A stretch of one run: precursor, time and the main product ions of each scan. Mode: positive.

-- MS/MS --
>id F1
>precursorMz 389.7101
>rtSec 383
m/z,I(rel)
91.0508,353
117.9549,201
173.0096,109
195.1256,136
209.0165,109
225.0574,98
244.9337,103
284.6854,147
296.3276,1000
297.3196,228
297.8551,141
298.3350,103
306.2180,125
313.1158,125
352.6782,152
354.8491,163
383.9922,163

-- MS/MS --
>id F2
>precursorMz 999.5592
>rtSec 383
m/z,I(rel)
101.0978,22
117.0879,35
137.1061,27
175.1324,27
233.1759,45
291.2216,21
337.1066,1000
338.1093,224
339.1061,66
483.3466,29
685.4381,166
686.4454,41

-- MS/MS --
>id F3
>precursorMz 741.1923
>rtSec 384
m/z,I(rel)
75.0525,128
135.1154,97
157.1208,128
209.0069,100
239.0927,391
268.0123,91
281.0507,222
285.0154,112
287.2033,116
299.0628,1000
300.0601,203
301.0580,106
324.9903,100
337.1193,91
338.1397,106
355.0693,284
359.0247,228
415.0343,266
416.0390,144
417.0355,159
429.0874,497
430.0923,141
431.0923,156
433.3059,119
434.2804,162
495.3254,103
503.1024,328
504.0936,181
505.0995,166
576.0634,116
607.3973,175
685.4243,103
685.4599,109
738.5672,131
739.5331,169
739.5955,97

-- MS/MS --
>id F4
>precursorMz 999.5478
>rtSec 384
m/z,I(rel)
101.0925,22
108.0808,22
291.2138,37
336.1324,30
337.1044,1000
337.1493,48
338.1071,296
349.7609,21
378.2766,21
685.4399,311
686.4471,47

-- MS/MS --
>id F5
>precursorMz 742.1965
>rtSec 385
m/z,I(rel)
149.0412,98
167.0542,86
221.0865,132
222.0786,58
223.0600,114
225.0473,249
239.0953,370
281.0527,130
282.0445,70
295.1077,71
299.0620,1000
300.0610,175
301.0564,179
341.0107,103
343.0128,85
344.9799,66
355.0748,283
356.0613,132
359.0363,336
361.0261,85
362.0228,60
415.0326,216
429.0875,427
430.0945,169
431.1004,82
432.0669,58
433.3029,60
434.3007,63
503.1054,625
504.1026,308
505.1057,250
506.1020,56
507.1035,69
663.4603,67
685.4260,60
739.6080,66

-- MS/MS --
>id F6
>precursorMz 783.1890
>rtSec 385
m/z,I(rel)
115.0747,51
123.0880,87
124.0835,237
126.0571,92
136.9742,45
146.1104,74
157.1131,51
159.1462,54
175.1146,45
225.0714,78
233.1717,92
264.8703,60
286.0345,69
291.2204,56
300.2924,47
337.1043,63
349.2849,49
355.0708,65
360.0577,92
365.1421,49
372.0710,54
413.1734,58
439.2084,47
551.3306,63
552.3347,45
594.2131,45
607.3694,96
608.4069,72
617.4012,54
663.4504,264
664.4453,60
666.4688,72
770.9678,74
781.1819,1000
781.6229,94
783.1860,783

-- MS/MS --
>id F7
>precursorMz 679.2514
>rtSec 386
m/z,I(rel)
89.0583,28
117.0934,50
157.1018,60
157.1234,48
186.1263,44
190.9268,30
233.1761,53
247.8313,66
273.1801,29
279.1939,25
302.2171,29
322.2068,32
322.7166,32
337.1053,603
338.1154,75
338.1389,54
365.1360,1000
366.1424,342
367.1451,102
368.1649,39
409.2642,38
411.0910,25
419.9051,28
438.2915,46
456.2991,29
495.3243,30
496.2716,32
496.3316,36
505.3452,36
525.3575,42
551.2847,25
552.3315,27
607.3796,46
663.4476,108
664.4622,58
665.4520,27

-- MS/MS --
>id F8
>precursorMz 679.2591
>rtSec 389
m/z,I(rel)
99.0787,24
108.0809,24
117.0879,37
186.1269,23
215.1505,22
243.1037,20
332.9958,23
337.1049,493
338.1058,102
365.1366,1000
366.1421,284
367.1460,23
408.2432,23
415.2434,23
437.5361,24
473.9789,28
497.3433,26
563.3850,31
592.6647,29
598.8045,20
625.2190,23

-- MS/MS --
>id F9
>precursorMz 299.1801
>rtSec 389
m/z,I(rel)
112.0824,600
112.1071,828
210.0857,685
218.1143,600
219.2140,457
229.9779,457
233.8873,457
234.9134,514
242.1690,543
248.9945,685
253.1729,657
253.9444,772
254.1812,1000
254.9056,772
297.1715,629

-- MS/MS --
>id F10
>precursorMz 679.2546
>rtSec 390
m/z,I(rel)
117.0850,21
137.0995,29
186.1262,27
215.1490,21
244.1712,23
273.7024,24
337.1030,354
338.1060,93
365.1360,1000
366.1362,288
367.1410,66
409.2638,24
663.4556,43
677.4450,36

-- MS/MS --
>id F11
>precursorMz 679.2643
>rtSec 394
m/z,I(rel)
117.0881,34
195.1472,31
233.1736,21
259.8524,20
337.1038,331
338.1077,107
365.1360,1000
366.1405,227
366.1839,38
367.1364,43
467.3046,21
663.4694,27

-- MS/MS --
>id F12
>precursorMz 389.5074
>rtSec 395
m/z,I(rel)
91.0513,154
115.9577,144
149.0251,179
157.0782,87
159.9877,103
172.9622,133
211.1755,169
222.9744,103
232.9044,82
247.9155,113
251.9057,159
254.1133,164
263.0321,118
264.0098,103
272.0282,82
296.3316,1000
296.3677,123
297.3387,231
328.9773,113
337.8206,103
353.1750,87
378.9925,97
387.1655,87

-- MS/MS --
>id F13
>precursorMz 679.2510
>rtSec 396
m/z,I(rel)
175.1342,25
285.0154,21
337.1027,490
338.1053,70
365.1379,1000
366.1422,236
367.1420,51
438.2849,31
553.9020,21

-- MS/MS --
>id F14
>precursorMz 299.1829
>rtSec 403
m/z,I(rel)
89.0539,87
150.9573,50
153.9858,71
171.9681,62
177.1656,77
215.1681,84
220.8747,56
230.8975,77
239.1535,99
256.1007,65
261.1968,81
272.0261,59
275.9272,50
283.1747,111
297.2443,77
299.1830,1000

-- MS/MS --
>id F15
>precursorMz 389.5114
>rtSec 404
m/z,I(rel)
91.0488,112
97.1050,235
117.9536,95
149.0160,123
169.0832,112
223.0840,89
253.1442,101
269.1337,101
285.0180,134
296.3309,1000
297.3334,173
303.9112,95
331.8196,101
347.6805,168
347.9916,123
363.8203,134
368.2572,168
374.2252,95

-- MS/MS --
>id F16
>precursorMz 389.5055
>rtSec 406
m/z,I(rel)
101.0916,150
113.1338,120
123.0891,144
135.9646,138
136.1052,114
139.1187,180
149.0914,102
157.1217,132
193.9004,168
196.0329,144
214.9763,114
225.9621,96
233.1516,102
281.0390,120
290.1725,138
296.3307,1000
296.8056,96
297.3347,605
320.1445,108
329.1136,144
329.2055,144
331.1506,102
334.2372,174
341.7909,180
376.9625,102
377.2676,132
387.8544,227
387.9621,114

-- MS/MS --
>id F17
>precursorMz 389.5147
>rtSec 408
m/z,I(rel)
133.0855,269
161.9768,143
187.0431,168
218.9414,269
219.0590,210
224.0712,176
235.8946,160
274.9057,134
284.0269,160
289.0343,160
296.3291,1000
297.3331,462
345.0707,311
347.8076,168
369.2081,185
387.8185,176

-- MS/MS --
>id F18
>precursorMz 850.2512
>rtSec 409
m/z,I(rel)
117.0874,126
149.0422,62
162.9001,66
166.1266,88
167.0577,84
173.1558,106
214.1353,71
225.0437,113
233.1779,139
247.8277,68
253.8449,86
281.0482,102
285.0043,79
287.0110,95
295.0984,104
298.0829,71
299.0626,282
300.0593,106
313.1660,64
355.0708,1000
356.0764,203
357.0618,79
359.0229,86
371.1010,519
372.1066,157
372.3276,62
373.0965,124
429.0903,256
430.0879,130
445.1176,201
446.1189,88
447.2922,86
489.0322,68
619.1764,66
713.8748,64
847.6015,64

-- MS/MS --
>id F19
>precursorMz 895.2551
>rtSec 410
m/z,I(rel)
157.1196,88
223.0588,128
234.1701,114
267.0018,142
281.0479,191
285.0133,211
297.0829,154
299.0534,140
300.0659,262
342.0192,142
344.9882,185
355.0678,1000
356.0719,339
357.0664,140
359.0242,214
360.0391,117
361.0541,94
371.1037,681
372.1080,211
373.0725,142
373.1018,430
400.2837,108
416.0463,122
429.0938,239
430.0929,179
433.0865,85
445.1202,402
446.1207,256
447.1252,108
503.1121,254
504.1032,188
512.0981,94
577.1223,94
579.1458,97
877.2286,91
880.5642,100

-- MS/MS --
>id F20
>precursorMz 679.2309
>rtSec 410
m/z,I(rel)
101.0989,25
108.0824,29
166.1297,29
175.1297,34
337.1056,437
338.1097,73
365.1367,1000
366.1394,179
367.1479,66

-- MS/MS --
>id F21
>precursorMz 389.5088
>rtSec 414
m/z,I(rel)
91.0512,254
112.1136,211
115.9610,228
135.9677,140
139.9895,175
149.0204,421
149.0575,140
167.9937,211
186.9986,149
208.0276,175
216.8267,193
263.1819,158
285.0163,167
296.3310,1000
297.3318,211
325.1259,175
334.0273,228
335.0164,175
345.9793,290
349.9890,193
363.9990,167
366.0074,211
387.2688,149

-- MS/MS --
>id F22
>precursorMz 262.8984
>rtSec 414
m/z,I(rel)
161.0077,27
215.8890,34
238.8911,27
240.8688,24
243.8884,26
258.8817,21
261.1313,1000

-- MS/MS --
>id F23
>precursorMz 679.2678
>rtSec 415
m/z,I(rel)
99.0780,31
115.1027,23
117.0875,48
166.1287,47
237.1068,31
337.1059,487
338.1143,87
339.1177,62
365.1364,1000
366.1418,147
367.1392,34
537.6606,21
591.3839,21
595.9601,21

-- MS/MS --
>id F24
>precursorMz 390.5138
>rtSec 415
m/z,I(rel)
85.0995,32
91.0499,78
149.0130,25
169.1135,24
225.1087,26
230.9634,42
268.9946,29
279.1253,29
283.1501,46
296.3334,139
297.3432,28
298.3531,37
306.9797,41
347.2801,30
351.0579,21
367.0020,28
382.3118,41
386.9975,28
388.3953,1000
388.7371,32

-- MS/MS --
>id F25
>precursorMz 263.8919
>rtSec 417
m/z,I(rel)
136.0942,72
175.1078,69
202.8836,85
205.0786,88
210.0693,75
220.9767,97
233.9017,53
234.8910,53
235.8944,122
240.8802,88
247.8783,53
252.9051,78
253.9112,129
262.0771,88
262.1354,1000

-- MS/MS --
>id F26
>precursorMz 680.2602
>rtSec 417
m/z,I(rel)
99.0750,23
101.0930,38
108.0770,32
117.0872,27
224.0553,33
233.1732,30
337.1053,430
338.1145,113
339.1104,24
365.1379,1000
366.1355,131
367.1415,49
625.3846,78

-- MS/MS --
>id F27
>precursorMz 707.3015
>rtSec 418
m/z,I(rel)
87.0440,68
108.0826,48
115.0775,60
117.0814,72
157.1185,48
175.1337,82
177.1243,40
193.1454,40
195.1523,46
215.1699,43
217.1098,49
224.1727,40
243.1102,40
271.1637,43
273.1893,49
313.0432,62
365.1379,1000
366.1376,175
371.2524,54
387.2318,40
407.3109,58
467.3239,45
476.8161,40
488.0782,46
499.4308,48
510.8429,54
517.3383,46
520.2166,43
554.8790,51
599.0231,60
607.0131,38
622.0384,46
635.5348,38
660.9601,49
681.9976,43
700.3323,46

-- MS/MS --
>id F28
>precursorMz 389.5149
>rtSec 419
m/z,I(rel)
91.0514,292
99.1138,114
105.0305,99
109.0950,124
115.9608,183
147.0523,114
149.0261,149
163.1448,173
233.0679,149
235.0853,94
255.2698,84
271.2343,79
296.3319,1000
296.3713,99
297.3272,109
297.3501,94
326.9102,89
327.1957,89
337.9857,114
351.0990,129
365.0470,84
367.2905,104
371.1526,104
371.2108,109
385.0544,79
387.0370,238

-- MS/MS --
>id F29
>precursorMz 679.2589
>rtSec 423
m/z,I(rel)
99.0794,21
127.0364,21
233.1746,22
257.0660,21
337.1066,562
338.1111,206
339.1154,27
365.1359,1000
366.1441,205
532.6085,21
657.9963,27
664.4769,33
676.6633,26

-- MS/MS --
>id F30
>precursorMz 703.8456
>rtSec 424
m/z,I(rel)
87.0435,111
99.0763,114
115.0746,78
117.0895,371
118.9568,55
133.0855,72
135.1286,61
157.0968,83
166.1286,177
175.1258,86
193.0991,100
201.1655,61
215.1668,75
216.1335,50
255.2381,58
258.1810,91
265.0025,58
309.2563,58
365.1361,1000
366.1401,55
366.7982,61
425.2962,58
439.3803,89
463.2674,105
472.2697,64
489.1200,72
503.3082,53
532.8909,53
560.2676,50
564.0433,69
617.5289,53
623.0217,61
649.5164,50
652.0281,50
679.4512,91
701.5151,58

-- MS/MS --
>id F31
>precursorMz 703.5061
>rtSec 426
m/z,I(rel)
80.9472,102
108.0847,142
115.0714,152
117.0906,170
137.1040,139
139.1055,108
164.0794,115
167.1100,68
174.0752,93
175.1313,279
177.0903,87
184.9815,68
203.0903,71
213.7787,77
233.1712,149
236.1665,93
245.0343,71
309.2753,74
309.3012,71
342.3286,81
365.1392,1000
366.1338,115
368.0587,77
368.2692,121
369.3591,68
391.2332,118
416.3074,68
419.1063,90
429.0894,68
530.3417,74
553.8567,77
583.8871,81
621.4215,71
643.3733,81
658.9262,74
701.5640,96

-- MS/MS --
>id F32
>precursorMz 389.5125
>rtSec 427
m/z,I(rel)
115.9595,345
127.1049,181
131.0638,310
141.0253,181
149.0209,224
149.0470,138
163.0705,147
195.1027,233
222.1604,250
223.0612,216
228.9774,216
241.0130,172
284.1694,198
296.3286,1000
297.3319,259
310.7935,155
313.1799,138
315.7092,198
319.8135,172
329.2437,138
331.1763,259
335.8279,172
339.8233,172
343.0694,198
349.9779,267
355.1557,259
357.9983,190
360.8063,198
377.0086,233
382.8333,440
386.7680,164
387.0196,422
387.2248,500

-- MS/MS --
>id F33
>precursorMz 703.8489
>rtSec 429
m/z,I(rel)
83.0823,83
99.0800,117
108.0817,91
117.0882,548
137.1060,303
146.1130,106
157.1181,100
159.1313,77
175.1320,526
203.0899,80
204.1525,66
207.9972,69
212.1234,109
233.1200,74
233.1734,249
262.7126,86
291.2114,249
351.1978,80
361.2111,80
365.1352,1000
366.1484,134
375.2913,91
433.3547,83
448.7723,66
473.9805,80
474.3189,69
483.3449,129
602.2440,74
606.4061,89
621.9591,77
626.1533,80
633.9775,69
657.4917,69
664.1505,74
701.1846,77
701.4489,89

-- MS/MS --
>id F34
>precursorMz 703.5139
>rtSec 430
m/z,I(rel)
99.0764,39
108.0814,202
115.0710,59
117.0885,301
118.0904,72
137.1028,298
157.1180,39
164.9816,39
166.1256,74
175.1332,83
176.1331,52
195.0276,48
195.1492,55
204.1499,65
215.1682,41
226.0422,48
231.1651,43
233.1738,72
255.1292,44
290.2007,57
299.1387,50
320.7438,52
345.1583,43
365.1358,1000
366.1407,137
367.1526,59
367.2824,41
384.9924,43
406.4899,44
473.2593,44
581.4363,52
599.9510,46
612.9191,48
624.4261,52
643.3692,41
656.9539,48

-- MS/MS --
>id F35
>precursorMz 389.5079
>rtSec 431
m/z,I(rel)
92.0533,189
124.0847,217
133.0921,292
205.0844,189
218.9850,330
229.1433,236
245.8728,208
249.1856,170
265.1228,189
291.1832,170
296.3307,1000
297.3291,245
299.0795,151
309.2092,170
345.1585,179
346.2852,292
346.9855,236
351.2574,189
353.6759,160
357.1997,151
387.2167,160
387.3081,198

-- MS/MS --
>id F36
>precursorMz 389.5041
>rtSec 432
m/z,I(rel)
87.0423,329
143.9607,271
145.9902,306
149.0213,247
171.0126,259
197.9649,188
217.9124,306
223.0662,235
262.0437,235
273.0250,200
295.8006,271
296.3373,1000
305.9751,353
321.0078,212
323.9861,282
329.0214,212
347.7230,247
358.9916,294
363.9716,271
374.8100,306
378.0064,588
378.9969,282
382.9977,318
387.2525,329

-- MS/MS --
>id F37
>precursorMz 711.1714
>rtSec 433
m/z,I(rel)
87.0401,126
101.0928,169
108.0850,276
117.0884,332
131.0645,106
137.1045,186
166.1255,150
175.1357,223
176.9901,110
186.1260,106
195.8007,116
196.7994,133
201.0150,159
233.1657,100
244.1692,252
252.9464,106
279.1903,106
292.8741,110
297.2290,113
300.8782,116
302.2073,213
316.2464,183
322.2268,126
365.1343,1000
366.1422,319
367.1436,106
368.2086,103
371.2541,113
389.2555,126
460.2589,116
505.3380,103
625.4053,103
687.9759,106
708.5897,159
709.5779,103
709.6381,146

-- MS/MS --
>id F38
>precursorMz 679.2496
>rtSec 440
m/z,I(rel)
99.0745,24
133.0233,29
149.0933,25
165.0471,21
186.9867,22
213.1724,25
229.0018,24
233.1718,22
237.0487,24
261.1920,25
289.1962,25
308.9571,25
310.3040,28
337.1068,416
338.1101,123
365.0780,28
365.1378,1000
366.1371,218
366.1770,22
367.1471,87
415.3590,22
446.9294,26
583.3978,27
637.5488,24
650.3550,26

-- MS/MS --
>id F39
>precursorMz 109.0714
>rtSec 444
m/z,I(rel)
88.0025,123
97.0063,86
109.0737,1000

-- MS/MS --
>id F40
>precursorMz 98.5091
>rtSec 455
m/z,I(rel)
78.9924,92
87.0013,1000
88.0010,98
90.9449,169
92.9533,92
95.0086,98
96.0055,586
97.0064,380

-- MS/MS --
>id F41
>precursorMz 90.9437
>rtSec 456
m/z,I(rel)
77.9944,170
87.0000,1000
87.5018,685
87.5212,152
87.9999,474
88.5019,80

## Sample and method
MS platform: maXis
Study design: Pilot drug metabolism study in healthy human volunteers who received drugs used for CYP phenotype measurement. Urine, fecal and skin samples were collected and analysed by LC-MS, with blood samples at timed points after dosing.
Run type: blank
Project: DrugMetabolism
